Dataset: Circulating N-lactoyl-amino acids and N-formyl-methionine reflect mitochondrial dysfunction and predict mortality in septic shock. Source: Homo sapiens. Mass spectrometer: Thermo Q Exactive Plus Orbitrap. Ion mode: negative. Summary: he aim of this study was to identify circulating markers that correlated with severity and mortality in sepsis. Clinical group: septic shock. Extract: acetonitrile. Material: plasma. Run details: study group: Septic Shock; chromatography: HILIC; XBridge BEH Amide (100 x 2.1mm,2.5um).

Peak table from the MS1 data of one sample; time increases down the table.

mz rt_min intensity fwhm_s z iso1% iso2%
112.055 3.23 1.4e5 11 - - -
284.775 3.23 1.4e5 11 - - -
283.192 3.23 1.4e5 9 - - -
159.030 3.23 1.2e5 13 - - -
286.772 3.23 1.2e5 9 - - -
239.040 3.23 1.2e5 7 - - -
326.760 3.23 1.2e5 11 - - -
311.077 3.23 1.1e5 13 - - -
539.253 3.23 1.1e5 8 - - -
461.219 3.23 1.1e5 12 - - -
337.162 3.23 1.1e5 11 - - -
449.276 3.23 1.1e5 15 - - -
398.105 3.23 1.0e5 13 - - -
443.266 3.23 1.0e5 12 - - -
272.796 3.23 9.7e4 11 - - -
161.009 3.23 9.5e4 15 - - -
215.015 3.23 9.3e4 14 - - -
137.892 3.23 9.2e4 15 - - -
257.151 3.23 9.1e4 12 - - -
343.167 3.23 8.7e4 20 - - -
187.134 3.23 8.6e4 13 - - -
315.164 3.23 8.5e4 8 - - -
548.124 3.23 8.4e4 12 - - -
169.834 3.23 7.9e4 11 - - -
497.276 3.23 7.8e4 12 - - -
166.861 3.23 7.5e4 9 - - -
250.982 3.23 7.4e4 11 - - -
291.109 3.23 5.9e4 13 - - -
531.273 3.23 5.7e4 7 - - -
263.064 3.25 8.4e5 13 - - -
344.157 3.25 7.4e5 26 2 39 -
136.892 3.25 6.9e5 18 - - -
313.120 3.25 5.2e5 12 1 18 -
217.065 3.25 5.2e5 13 - - -
268.801 3.25 4.5e5 11 - - -
526.248 3.25 4.2e5 9 1 37 -
186.041 3.25 3.9e5 11 - - -
257.078 3.25 3.8e5 8 - - -
181.059 3.25 3.4e5 13 - - -
473.157 3.25 3.3e5 17 1 24 -
270.798 3.25 3.1e5 9 - - -
98.967 3.25 3.1e5 12 - - -
175.025 3.25 3.0e5 17 - - -
210.842 3.25 2.9e5 11 - - -
113.049 3.25 2.8e5 9 - - -
266.804 3.25 2.8e5 11 - - -
179.048 3.25 2.6e5 9 - - -
248.096 3.25 2.6e5 14 - - -
277.145 3.25 2.6e5 12 1 28 -
211.061 3.25 2.3e5 11 - - -
623.344 3.25 2.1e5 9 1 31 -
181.133 3.25 1.8e5 7 - - -
219.037 3.25 1.7e5 11 - - -
595.386 3.25 1.7e5 13 1 42 -
334.118 3.25 1.5e5 7 - - -
284.112 3.25 1.4e5 13 - - -
280.116 3.25 1.3e5 7 - - -
203.129 3.25 1.3e5 12 - - -
463.199 3.25 1.2e5 12 - - -
514.302 3.25 1.1e5 9 - - -
77.040 3.25 1.1e5 9 - - -
197.032 3.25 1.1e5 9 - - -
291.136 3.25 1.1e5 17 - - -
328.757 3.25 1.0e5 9 - - -
253.042 3.25 1.0e5 12 - - -
291.076 3.25 1.0e5 9 - - -
315.136 3.25 9.4e4 12 - - -
523.255 3.25 8.1e4 12 - - -
236.093 3.25 8.0e4 9 - - -
110.036 3.25 7.1e4 40 - - -
243.028 3.25 7.0e4 9 - - -
617.218 3.25 6.7e4 8 - - -
197.022 3.25 6.3e4 6 - - -
168.858 3.25 6.3e4 9 - - -
657.332 3.25 6.2e4 5 - - -
410.292 3.25 6.1e4 8 - - -
407.193 3.25 5.4e4 14 - - -
363.166 3.25 4.9e4 13 - - -
261.088 3.27 7.2e5 14 1 18 -
343.149 3.27 6.1e5 11 2 46 -
188.093 3.27 3.9e5 14 - - -
315.042 3.27 3.8e5 18 - - -
265.061 3.27 3.0e5 12 - - -
110.899 3.27 2.5e5 23 - - -
268.065 3.27 2.5e5 11 - - -
293.176 3.27 2.0e5 14 - - -
371.105 3.27 1.8e5 12 - - -
158.939 3.27 1.5e5 17 - - -
162.023 3.27 1.4e5 14 - - -
342.159 3.27 1.4e5 12 - - -
358.173 3.27 1.4e5 11 - - -
267.109 3.27 1.3e5 9 - - -
477.188 3.27 1.3e5 14 - - -
333.136 3.27 1.2e5 9 - - -
329.153 3.27 1.2e5 13 - - -
342.142 3.27 1.2e5 14 - - -
349.150 3.27 1.1e5 11 - - -
327.155 3.27 1.1e5 14 - - -
271.041 3.27 1.1e5 9 - - -
509.133 3.27 1.0e5 8 - - -
550.246 3.27 9.8e4 11 - - -
204.067 3.27 9.0e4 13 - - -
172.008 3.27 8.8e4 12 - - -
366.205 3.27 8.6e4 8 - - -
132.046 3.27 8.6e4 9 - - -
130.957 3.27 8.3e4 36 - - -
269.176 3.27 8.1e4 12 - - -
271.155 3.27 7.9e4 13 - - -
173.057 3.27 7.4e4 17 - - -
342.734 3.27 7.3e4 8 - - -
208.062 3.27 7.3e4 14 - - -
199.007 3.27 6.7e4 14 - - -
488.194 3.27 6.5e4 11 - - -
287.087 3.27 6.4e4 12 - - -
96.960 3.27 6.3e4 14 - - -
279.615 3.27 6.2e4 9 - - -
291.145 3.27 5.9e4 15 - - -
578.297 3.27 5.6e4 8 - - -
327.218 3.27 5.0e4 12 - - -
202.961 3.27 4.9e4 8 - - -
204.030 3.27 4.7e4 12 - - -
509.276 3.29 5.3e5 29 - - -
190.055 3.29 4.9e5 15 - - -
193.062 3.29 4.4e5 11 1 11 -
495.297 3.29 4.2e5 20 1 29 -
108.902 3.29 3.9e5 18 - - -
552.133 3.29 3.8e5 5 - - -
257.176 3.29 3.4e5 11 1 17 -
516.156 3.29 3.4e5 6 - - -
147.066 3.29 3.3e5 30 - - -
419.221 3.29 3.1e5 8 1 24 30
352.155 3.29 2.9e5 9 2 53 -
178.129 3.29 2.5e5 11 - - -
245.061 3.29 2.5e5 9 - - -
197.808 3.29 2.3e5 17 - - -
232.059 3.29 2.2e5 5 - - -
343.995 3.29 2.0e5 14 - - -
195.811 3.29 1.8e5 18 - - -
391.042 3.29 1.5e5 13 - - -
119.050 3.29 1.4e5 11 - - -
414.232 3.29 1.4e5 12 - - -
149.025 3.29 1.3e5 8 - - -
466.253 3.29 1.2e5 14 - - -
195.103 3.29 1.1e5 11 - - -
350.157 3.29 1.1e5 18 - - -
164.840 3.29 1.1e5 15 - - -
199.805 3.29 9.5e4 19 - - -
353.091 3.29 9.3e4 8 - - -
412.217 3.29 9.0e4 19 - - -
255.056 3.29 8.9e4 13 - - -
182.032 3.29 8.8e4 13 - - -
175.001 3.29 8.6e4 8 - - -
291.084 3.29 8.2e4 12 - - -
495.245 3.29 7.7e4 11 - - -
176.961 3.29 5.8e4 11 - - -
493.281 3.29 5.4e4 9 - - -
258.992 3.29 5.3e4 11 - - -
163.040 3.31 8.6e5 12 1 11 -
283.109 3.31 8.2e5 13 - - -
200.035 3.31 3.7e5 8 - - -
220.971 3.31 3.6e5 15 - - -
210.932 3.31 2.3e5 17 - - -
276.978 3.31 2.3e5 12 - - -
249.088 3.31 2.2e5 15 - - -
174.964 3.31 1.7e5 11 - - -
793.250 3.31 1.7e5 12 1 33 -
285.125 3.31 1.5e5 12 - - -
222.968 3.31 1.3e5 17 - - -
137.036 3.31 1.3e5 28 - - -
202.032 3.31 1.2e5 7 - - -
162.843 3.31 1.1e5 14 - - -
278.975 3.31 9.1e4 12 - - -
172.098 3.31 8.9e4 15 - - -
90.010 3.31 8.5e4 36 - - -
234.931 3.31 8.4e4 24 - - -
253.942 3.31 8.2e4 22 - - -
173.039 3.31 7.9e4 31 - - -
277.090 3.31 7.5e4 8 - - -
799.297 3.31 7.4e4 11 - - -
200.987 3.31 7.2e4 17 - - -
216.124 3.31 7.1e4 17 - - -
242.096 3.31 6.7e4 7 - - -
209.934 3.31 6.6e4 7 - - -
208.935 3.33 5.3e5 18 - - -
199.038 3.33 4.6e5 7 - - -
134.037 3.33 2.6e5 12 - - -
180.971 3.33 1.7e5 14 - - -
312.909 3.33 1.7e5 15 - - -
254.939 3.33 1.4e5 21 - - -
321.001 3.33 8.3e4 7 - - -
251.945 3.33 8.0e4 18 - - -
220.061 3.33 7.0e4 10 - - -
330.919 3.35 4.3e5 11 1 24 42
252.942 3.35 3.5e5 24 - - -
256.115 3.35 2.4e5 12 2 25 -
197.958 3.35 1.5e5 25 - - -
510.279 3.35 1.5e5 29 - - -
329.923 3.35 8.1e4 12 - - -
367.055 3.35 8.0e4 8 - - -
314.906 3.35 7.6e4 17 - - -
200.951 3.35 5.8e4 22 - - -
128.047 3.35 5.2e4 6 - - -
311.912 3.35 3.8e4 12 - - -
185.118 3.35 3.5e4 17 - - -
346.093 3.37 2.5e5 8 - - -
348.090 3.37 8.6e4 8 - - -
172.958 3.37 7.9e4 22 - - -
258.921 3.39 2.1e5 28 - - -
310.116 3.39 2.0e5 8 - - -
276.932 3.39 8.0e4 23 - - -
257.925 3.39 4.9e4 21 - - -
276.055 3.41 1.2e5 11 - - -
410.292 3.41 7.4e4 6 - - -
385.029 3.41 4.8e4 7 - - -
282.052 3.41 4.8e4 9 - - -
245.078 3.43 4.6e5 9 1 8 -
253.020 3.43 2.8e5 11 - - -
252.023 3.43 5.9e4 10 - - -
305.099 3.43 5.0e4 7 - - -
281.042 3.43 4.3e4 5 - - -
344.190 3.43 3.8e4 9 - - -
305.055 3.45 2.6e5 10 1 11 35
114.031 3.45 1.5e5 9 - - -
97.005 3.45 8.2e4 9 - - -
288.996 3.45 7.5e4 10 - - -
431.146 3.45 5.5e4 7 - - -
149.046 3.45 4.5e4 10 - - -
248.024 3.47 2.6e5 11 - - -
256.094 3.47 1.2e5 12 - - -
193.014 3.47 9.7e4 9 - - -
293.055 3.47 6.7e4 7 - - -
397.676 3.47 5.4e4 5 - - -
195.011 3.47 3.2e4 5 - - -
292.071 3.49 7.1e5 12 1 10 32
107.050 3.51 4.3e5 28 - - -
348.676 3.51 6.4e4 9 - - -
124.052 3.51 6.1e4 11 - - -
232.925 3.51 4.9e4 20 - - -
255.108 3.51 4.7e4 6 - - -
353.141 3.51 4.5e4 7 - - -
413.105 3.51 3.8e4 6 - - -
358.155 3.51 3.2e4 11 - - -
619.289 3.53 6.3e5 6 1 30 -
599.321 3.53 3.9e5 5 1 27 -
411.108 3.53 1.1e5 9 - - -
621.304 3.53 8.5e4 5 - - -
106.043 3.53 5.9e4 12 - - -
279.126 3.53 5.7e4 7 - - -
386.201 3.53 5.1e4 5 - - -
108.022 3.53 4.9e4 12 - - -
643.290 3.53 4.0e4 9 - - -
529.093 3.53 4.0e4 9 - - -
215.015 3.55 4.8e5 9 1 6 36
597.305 3.55 3.6e5 6 1 31 -
334.144 3.55 2.0e5 11 2 37 -
581.241 3.55 1.5e5 7 1 30 -
457.275 3.55 8.4e4 6 - - -
199.954 3.55 7.9e4 22 - - -
198.954 3.57 6.3e5 27 - - -
595.289 3.57 3.3e5 6 1 31 -
300.113 3.57 1.1e5 6 - - -
179.039 3.57 9.1e4 50 - - -
332.077 3.57 8.1e4 10 - - -
689.322 3.57 5.2e4 6 - - -
296.100 3.57 4.0e4 14 - - -
836.675 3.57 3.1e4 9 - - -
222.092 3.59 1.3e5 7 - - -
553.339 3.59 1.1e5 6 - - -
535.212 3.59 5.4e4 5 - - -
204.030 3.59 5.3e4 9 - - -
180.053 3.61 5.9e5 10 - - -
569.274 3.61 1.2e5 5 - - -
253.218 3.61 1.0e5 24 - - -
295.063 3.61 8.2e4 7 - - -
239.040 3.61 7.0e4 9 - - -
354.148 3.61 6.6e4 13 - - -
317.668 3.61 5.5e4 5 - - -
357.148 3.61 5.5e4 5 - - -
595.350 3.61 5.0e4 5 - - -
355.145 3.61 4.5e4 9 - - -
526.248 3.64 5.7e5 8 1 36 -
293.066 3.64 2.5e5 7 - - -
467.266 3.64 1.0e5 5 - - -
99.926 3.64 1.0e5 24 - - -
326.645 3.64 8.3e4 6 - - -
242.044 3.64 6.0e4 7 - - -
216.030 3.64 5.0e4 6 - - -
188.058 3.64 4.7e4 5 - - -
356.176 3.64 4.4e4 18 - - -
218.991 3.64 3.2e4 9 - - -
352.155 3.66 8.8e5 6 2 36 -
199.038 3.66 6.8e5 25 - - -
252.088 3.66 4.4e5 6 - - -
281.249 3.66 4.1e5 21 - - -
87.973 3.66 3.1e5 25 - - -
335.136 3.66 2.1e5 7 - - -
350.089 3.66 1.8e5 5 - - -
261.631 3.66 1.1e5 5 - - -
554.072 3.66 1.0e5 6 - - -
463.234 3.66 9.9e4 7 - - -
365.181 3.66 7.4e4 5 - - -
286.098 3.66 6.0e4 5 - - -
114.038 3.66 5.4e4 21 - - -
118.042 3.66 4.8e4 10 - - -
363.166 3.66 4.0e4 9 - - -
72.943 3.67 5.8e5 24 - - -
279.233 3.67 3.0e5 19 - - -
126.031 3.67 2.3e5 20 - - -
550.246 3.67 2.3e5 12 1 44 -
281.617 3.67 2.1e5 7 - - -
552.075 3.67 1.9e5 6 - - -
139.985 3.67 1.5e5 10 - - -
292.608 3.67 1.4e5 10 - - -
138.056 3.67 1.3e5 12 - - -
288.779 3.67 1.3e5 16 - - -
335.102 3.67 1.2e5 8 - - -
152.030 3.67 9.2e4 12 - - -
185.082 3.67 8.6e4 14 - - -
594.242 3.67 7.1e4 5 - - -
509.239 3.67 6.5e4 5 - - -
523.292 3.67 5.5e4 5 - - -
291.210 3.67 5.4e4 12 - - -
126.056 3.67 4.8e4 8 - - -
147.030 3.67 4.6e4 7 - - -
264.626 3.69 7.9e5 8 2 36 -
264.101 3.69 6.9e5 6 - - -
70.946 3.69 5.6e5 24 - - -
127.051 3.69 4.9e5 6 - - -
142.973 3.69 3.7e5 25 - - -
519.260 3.69 2.9e5 7 1 30 -
326.088 3.69 2.7e5 7 - - -
360.152 3.69 2.5e5 6 - - -
89.970 3.69 2.0e5 27 - - -
195.976 3.69 2.0e5 24 - - -
429.242 3.69 1.8e5 8 - - -
287.105 3.69 1.6e5 5 - - -
193.979 3.69 1.5e5 25 - - -
150.056 3.69 1.2e5 10 - - -
353.091 3.69 1.1e5 5 - - -
303.653 3.69 1.1e5 7 - - -
391.115 3.69 1.0e5 6 - - -
282.615 3.69 9.7e4 6 - - -
125.036 3.69 9.6e4 16 - - -
295.610 3.69 8.4e4 7 - - -
92.975 3.69 6.7e4 14 - - -
142.026 3.69 6.1e4 7 - - -
261.613 3.69 5.7e4 6 - - -
196.029 3.71 8.2e5 7 - - -
128.035 3.71 7.6e5 11 - - -
129.056 3.71 7.4e5 29 - - -
481.245 3.71 7.2e5 7 1 29 -
116.035 3.71 7.1e5 14 1 11 -
112.999 3.71 7.1e5 12 - - -
131.035 3.71 6.8e5 12 - - -
112.986 3.71 6.3e5 13 - - -
337.168 3.71 5.5e5 6 2 54 -
314.645 3.71 4.9e5 7 2 40 -
119.035 3.71 4.4e5 38 - - -
140.976 3.71 4.0e5 28 - - -
297.062 3.71 3.9e5 7 - - -
173.082 3.71 3.8e5 11 - - -
105.019 3.71 3.6e5 11 - - -
203.050 3.71 3.3e5 7 - - -
317.115 3.71 3.2e5 6 - - -
319.059 3.71 3.0e5 7 - - -
127.015 3.71 2.8e5 18 - - -
119.045 3.71 2.8e5 12 - - -
159.066 3.71 2.6e5 13 - - -
187.098 3.71 2.6e5 14 - - -
673.327 3.71 2.5e5 7 1 39 -
112.015 3.71 2.2e5 16 - - -
107.050 3.71 2.1e5 8 - - -
357.083 3.71 2.1e5 8 - - -
130.051 3.71 2.0e5 16 - - -
108.030 3.71 2.0e5 11 - - -
201.113 3.71 2.0e5 8 - - -
573.238 3.71 1.9e5 10 1 32 -
175.098 3.71 1.7e5 7 - - -
595.276 3.71 1.2e5 5 - - -
123.949 3.71 1.2e5 24 - - -
174.077 3.71 1.2e5 5 - - -
490.295 3.71 1.2e5 5 - - -
269.212 3.71 1.2e5 24 - - -
303.233 3.71 1.1e5 14 - - -
469.162 3.71 1.1e5 6 - - -
282.252 3.71 1.1e5 16 - - -
157.051 3.71 1.0e5 12 - - -
125.946 3.71 1.0e5 25 - - -
361.150 3.71 8.7e4 7 - - -
121.033 3.71 8.1e4 5 - - -
169.062 3.71 7.8e4 6 - - -
120.049 3.71 7.3e4 8 - - -
156.067 3.71 7.2e4 18 - - -
156.030 3.71 5.7e4 10 - - -
133.061 3.71 4.8e4 8 - - -
94.981 3.73 7.2e5 6 - - -
129.036 3.73 6.9e5 6 - - -
142.051 3.73 6.6e5 14 1 14 -
222.077 3.73 6.4e5 5 - - -
79.957 3.73 5.8e5 6 - - -
